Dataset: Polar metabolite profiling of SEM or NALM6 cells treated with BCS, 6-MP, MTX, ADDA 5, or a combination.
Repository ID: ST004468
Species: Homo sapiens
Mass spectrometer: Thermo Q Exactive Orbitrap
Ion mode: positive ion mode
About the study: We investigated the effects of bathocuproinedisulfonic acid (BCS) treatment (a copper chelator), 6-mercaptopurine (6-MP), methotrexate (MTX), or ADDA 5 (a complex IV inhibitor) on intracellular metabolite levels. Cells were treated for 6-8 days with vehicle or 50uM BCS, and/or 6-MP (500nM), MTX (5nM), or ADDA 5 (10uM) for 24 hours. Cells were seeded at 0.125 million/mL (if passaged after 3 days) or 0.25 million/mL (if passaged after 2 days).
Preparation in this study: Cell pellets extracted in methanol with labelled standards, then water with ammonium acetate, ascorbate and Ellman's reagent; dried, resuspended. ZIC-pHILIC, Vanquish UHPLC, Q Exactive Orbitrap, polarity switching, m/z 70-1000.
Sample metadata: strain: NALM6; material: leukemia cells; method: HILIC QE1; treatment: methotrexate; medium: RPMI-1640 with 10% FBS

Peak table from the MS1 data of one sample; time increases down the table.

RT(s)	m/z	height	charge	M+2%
227	281.099	2.2e5	-	-
227	117.066	2.1e5	-	-
227	87.055	2.0e5	-	-
227	151.097	1.9e5	-	-
227	429.016	1.7e5	-	-
227	610.983	1.7e5	-	-
227	184.108	1.7e5	-	-
227	102.066	1.7e5	-	-
227	362.973	1.5e5	-	-
227	398.011	1.4e5	-	-
227	115.086	1.4e5	-	-
227	420.956	1.4e5	-	-
227	187.107	1.4e5	-	-
227	628.993	1.2e5	-	-
227	180.076	1.2e5	-	-
227	144.076	1.0e5	-	-
227	830.900	8.5e4	-	-
228	245.112	7.9e5	-	-
228	225.069	7.8e5	-	-
228	301.102	5.8e5	-	-
228	112.087	5.3e5	-	-
228	122.071	4.7e5	-	-
228	424.026	4.1e5	-	-
228	146.081	3.9e5	-	-
228	137.058	3.5e5	-	-
228	187.071	3.2e5	-	-
228	118.065	2.9e5	-	-
228	309.064	2.8e5	-	-
228	294.053	2.7e5	-	-
228	110.071	2.6e5	-	-
228	200.001	2.0e5	-	-
228	280.074	1.9e5	-	-
228	253.081	1.7e5	-	-
228	200.102	1.7e5	-	-
228	103.054	1.6e5	-	-
228	276.071	1.3e5	-	-
228	257.022	1.3e5	-	-
228	150.102	1.3e5	-	-
228	284.123	1.3e5	-	-
228	203.055	1.2e5	-	-
228	158.089	1.0e5	-	-
228	181.108	9.6e4	-	-
228	182.190	9.6e4	-	-
228	172.071	9.5e4	-	-
228	301.088	9.5e4	-	-
230	419.112	1.2e5	-	-
231	111.081	4.3e5	-	-
231	146.044	1.7e5	-	-
231	569.009	1.5e5	-	-
235	175.110	1.0e6	-	-
235	126.100	8.3e5	-	-
235	114.066	7.9e5	-	-
235	128.101	5.6e5	-	-
235	144.065	3.6e5	-	-
235	212.102	2.4e5	-	-
235	169.068	1.8e5	-	-
235	152.107	1.6e5	-	-
235	222.097	1.2e5	-	-
235	817.931	1.2e5	-	-
235	134.060	1.0e5	-	-
235	147.091	9.3e4	-	-
236	452.020	2.1e5	-	-
236	272.076	1.7e5	-	-
236	316.041	1.4e5	-	-
236	176.091	1.3e5	-	-
236	356.108	9.1e4	-	-
236	719.576	8.6e4	-	-
236	172.133	8.2e4	-	-
238	198.076	1.0e6	-	-
238	162.076	2.1e5	-	-
239	290.058	4.2e5	-	-
239	365.025	9.8e4	-	-
241	162.054	7.5e5	-	-
241	291.118	4.6e5	-	-
241	181.990	2.0e5	-	-
241	239.138	1.4e5	-	-
241	288.090	1.0e5	-	-
243	455.032	3.4e5	-	-
243	479.031	1.8e5	-	-
243	206.102	1.4e5	-	-
243	98.073	9.9e4	-	-
244	124.100	2.0e5	-	-
244	124.071	1.3e5	-	-
246	338.157	1.0e5	-	-
246	178.159	7.6e4	-	-
247	254.124	1.6e5	-	-
247	108.044	9.7e4	-	-
249	166.049	6.2e5	-	-
249	273.119	4.0e5	-	-
249	271.038	3.6e5	-	-
249	202.084	1.2e5	-	-
249	201.077	1.2e5	-	-
249	247.092	1.1e5	-	-
249	338.097	9.3e4	-	-
249	387.103	8.3e4	-	-
249	126.074	8.0e4	-	-
249	303.118	6.6e4	-	-
251	140.070	1.1e5	-	-
251	166.070	9.9e4	-	-
251	266.112	8.8e4	-	-
